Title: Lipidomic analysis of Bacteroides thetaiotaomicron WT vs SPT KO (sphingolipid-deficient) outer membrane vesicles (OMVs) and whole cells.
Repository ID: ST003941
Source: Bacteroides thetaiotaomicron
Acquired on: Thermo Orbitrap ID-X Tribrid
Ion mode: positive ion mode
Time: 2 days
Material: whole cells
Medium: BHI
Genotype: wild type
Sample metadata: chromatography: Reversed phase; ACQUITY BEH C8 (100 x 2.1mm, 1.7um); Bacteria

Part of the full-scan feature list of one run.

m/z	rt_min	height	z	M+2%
761.761	13.60	8.6e4	-	-
990.818	13.60	8.0e4	1	-
712.790	13.60	7.9e4	-	-
864.758	13.60	7.4e4	-	-
376.902	13.60	3.3e5	-	-
604.792	13.60	2.9e5	-	-
462.850	13.60	2.2e5	-	-
438.379	13.60	1.3e5	-	-
579.823	13.60	1.2e5	-	-
348.868	13.60	9.9e4	-	-
742.798	13.60	8.0e4	-	-
532.830	13.60	7.6e4	-	-
332.892	13.61	2.9e5	-	-
660.795	13.61	1.7e5	-	-
734.749	13.61	1.4e5	-	-
482.405	13.61	1.2e5	-	-
310.238	13.61	7.8e4	-	-
610.808	13.62	5.0e5	1	-
386.864	13.62	3.8e5	-	-
318.876	13.62	2.7e5	-	-
583.823	13.62	1.3e5	-	-
776.738	13.62	1.1e5	-	-
359.895	13.62	1.1e5	-	-
590.827	13.62	1.1e5	-	-
850.742	13.62	1.1e5	-	-
475.837	13.62	8.6e4	-	-
946.710	13.62	8.4e4	-	-
906.696	13.62	7.8e4	-	-
672.779	13.62	3.3e5	1	-
816.752	13.62	2.1e5	-	-
226.180	13.62	8.6e4	-	-
562.854	13.63	3.0e5	-	-
390.917	13.63	2.1e5	-	-
495.869	13.63	9.5e4	-	-
570.823	13.63	8.9e4	-	-
570.852	13.63	3.6e5	-	-
802.737	13.63	2.0e5	-	-
808.754	13.63	2.0e5	-	-
844.725	13.63	1.3e5	-	-
638.811	13.63	8.2e4	-	-
756.755	13.63	8.0e4	-	-
365.912	13.63	7.8e4	-	-
455.313	13.64	4.6e5	-	-
432.896	13.64	3.8e5	-	-
526.431	13.64	7.9e4	-	-
692.812	13.65	2.3e5	-	-
782.755	13.65	1.7e5	-	-
500.883	13.65	1.4e5	-	-
304.285	13.65	9.5e4	-	-
557.840	13.65	8.8e4	-	-
384.868	13.65	8.1e4	-	-
457.272	13.65	1.9e5	1	-
709.781	13.65	1.2e5	-	-
330.896	13.65	1.0e5	-	-
413.866	13.65	1.0e5	-	-
613.817	13.65	9.6e4	-	-
641.794	13.66	1.1e5	-	-
630.841	13.67	1.2e5	-	-
708.750	13.67	7.4e4	-	-
418.880	13.67	4.8e5	-	-
232.928	13.67	2.2e5	-	-
456.864	13.67	1.2e5	-	-
573.828	13.67	9.1e4	-	-
466.871	13.67	8.0e4	-	-
516.822	13.68	2.7e5	-	-
647.811	13.69	8.5e4	-	-
254.910	13.69	8.1e4	-	-
554.855	13.69	7.7e4	-	-
490.822	13.69	8.0e4	-	-
860.610	13.70	1.1e5	-	-
421.233	13.70	7.6e4	-	-
454.851	13.71	3.3e5	-	-
481.854	13.71	8.3e4	-	-
654.332	13.72	9.1e4	-	-
788.772	13.73	7.4e4	-	-
627.799	13.74	7.9e4	-	-
486.867	13.76	2.0e5	-	-
616.825	13.77	1.8e5	-	-
324.893	13.78	2.4e5	-	-
392.881	13.78	1.7e5	-	-
658.814	13.79	9.6e4	-	-
684.813	13.79	8.5e4	-	-
497.841	13.84	1.1e5	-	-
429.853	13.87	1.2e5	-	-
293.175	13.88	9.1e4	-	-
367.883	13.89	8.9e4	-	-
214.918	13.90	5.6e5	-	-
471.841	13.91	1.1e5	-	-
1271.973	13.96	1.0e5	-	-
1301.036	14.01	1.2e5	1	-
1257.957	14.03	1.1e5	-	-
1274.008	14.04	1.6e5	-	-
1277.355	14.04	9.1e4	-	-
403.854	14.04	7.6e4	-	-
1278.354	14.06	8.9e4	1	56
1258.957	14.07	7.6e4	-	-
1287.020	14.08	1.6e5	1	29
1274.983	14.09	9.4e4	-	-
299.895	14.10	1.1e5	-	-
1273.004	14.13	1.8e5	-	-
446.843	14.17	8.2e4	-	-
313.911	14.17	7.6e4	-	-
231.908	14.20	2.0e5	-	-
249.918	14.20	1.0e5	-	-
508.814	14.20	8.4e4	-	-
263.934	14.21	1.5e5	-	-
375.881	14.21	1.3e5	-	-
245.923	14.21	1.2e5	-	-
443.869	14.21	1.1e5	-	-
277.950	14.21	9.5e4	-	-
232.928	14.21	8.9e4	-	-
505.839	14.22	1.9e5	1	-
361.866	14.22	1.3e5	-	-
393.892	14.22	1.1e5	-	-
379.876	14.22	8.4e4	-	-
519.855	14.22	8.1e4	-	-
559.811	14.22	8.0e4	-	-
491.824	14.23	1.9e5	-	-
465.824	14.23	9.5e4	-	-
621.782	14.23	1.1e5	-	-
604.792	14.25	2.0e5	-	-
542.821	14.25	1.6e5	-	-
734.749	14.25	1.1e5	-	-
672.779	14.25	8.6e4	-	-
426.879	14.25	2.7e5	1	-
232.928	14.25	1.4e5	-	-
635.798	14.25	8.0e4	-	-
362.886	14.26	1.7e5	-	-
310.936	14.26	1.5e5	-	-
246.944	14.27	4.2e5	1	-
376.902	14.27	2.7e5	-	-
440.894	14.27	1.9e5	-	-
556.837	14.27	1.8e5	-	-
390.917	14.27	1.5e5	-	-
274.975	14.27	1.1e5	-	-
646.780	14.27	8.9e4	-	-
260.959	14.27	3.5e5	-	-
256.965	14.27	1.7e5	-	-
578.792	14.27	1.7e5	-	-
686.795	14.27	9.3e4	-	-
1229.926	14.27	7.8e4	-	-
502.865	14.28	4.4e5	1	-
386.923	14.28	2.4e5	1	-
748.765	14.28	1.2e5	-	-
570.852	14.28	8.7e4	-	-
632.823	14.29	1.5e5	-	-
762.781	14.29	8.3e4	-	-
618.807	14.29	2.7e5	-	-
592.808	14.29	2.0e5	1	14
516.880	14.29	1.8e5	1	-
386.864	14.29	1.3e5	-	-
516.822	14.29	1.2e5	-	-
448.834	14.30	3.2e5	1	-
606.824	14.30	1.4e5	-	-
660.795	14.30	9.5e4	-	-
462.850	14.31	4.3e5	-	-
318.876	14.31	3.3e5	-	-
1258.989	14.31	1.4e5	1	-
530.837	14.31	1.3e5	-	-
1243.941	14.31	1.1e5	-	-
1244.974	14.31	1.0e5	1	-
722.766	14.31	9.1e4	-	-
232.928	14.33	1.0e5	-	-
476.866	14.33	2.5e5	-	-
332.892	14.34	4.4e5	-	-
422.835	14.34	1.2e5	-	-
566.809	14.35	9.0e4	-	-
350.902	14.35	7.7e4	-	-
436.851	14.36	1.6e5	-	-
490.881	14.36	9.4e4	-	-
544.853	14.36	8.1e4	-	-
346.908	14.37	2.0e5	-	-
400.879	14.37	1.7e5	-	-
450.866	14.39	9.9e4	-	-
414.895	14.40	1.0e5	-	-
664.492	14.60	7.6e4	-	-
650.476	14.62	7.6e4	-	-
